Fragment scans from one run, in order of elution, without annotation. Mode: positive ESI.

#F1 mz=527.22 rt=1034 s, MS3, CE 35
289.4097 4
305.1990 10
347.0296 41
365.1928 100
407.1031 6
467.3282 34
509.0215 8
524.7225 2

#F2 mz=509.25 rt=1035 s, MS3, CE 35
266.2238 7
283.4128 3
305.3055 4
347.0874 100
348.0259 5

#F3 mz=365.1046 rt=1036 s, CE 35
184.9741 44
203.0341 100
245.1495 3
275.1292 2
305.1884 36
347.2142 43

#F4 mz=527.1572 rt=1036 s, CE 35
305.2986 5
347.1286 62
348.1899 4
365.2213 100
366.2775 7
407.3682 4
436.9070 2
467.2760 36
468.2888 3
509.2332 23

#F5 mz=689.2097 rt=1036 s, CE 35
347.1627 22
365.1646 32
467.3575 8
509.3359 53
510.2498 4
527.2623 100
528.1882 8
569.3921 5
629.3300 37
671.3806 5

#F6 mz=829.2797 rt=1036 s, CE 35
696.2469 100
752.1993 71

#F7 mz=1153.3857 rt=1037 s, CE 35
405.5517 100

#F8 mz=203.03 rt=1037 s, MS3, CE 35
113.0001 72
185.1408 100

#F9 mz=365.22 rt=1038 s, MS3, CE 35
185.0307 5
202.9806 100
244.9370 4
275.2255 7
305.1522 58
335.3285 3
347.1653 68

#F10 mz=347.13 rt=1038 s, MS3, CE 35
157.7259 8
184.8307 100
203.1678 16
266.5012 8

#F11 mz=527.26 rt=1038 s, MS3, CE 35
202.8866 3
275.3181 7
347.1467 47
348.1123 3
365.1497 100
366.1414 3
467.3567 46
509.2609 4

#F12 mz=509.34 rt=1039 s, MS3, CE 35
347.1494 100
348.2433 3
365.2638 4

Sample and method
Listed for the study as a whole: food metagenome, blank sample
Instrument: LTQ-FT (Thermo Fisher Scientific)
This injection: organism: food metagenome; food: Pork sausage Vienna
Title: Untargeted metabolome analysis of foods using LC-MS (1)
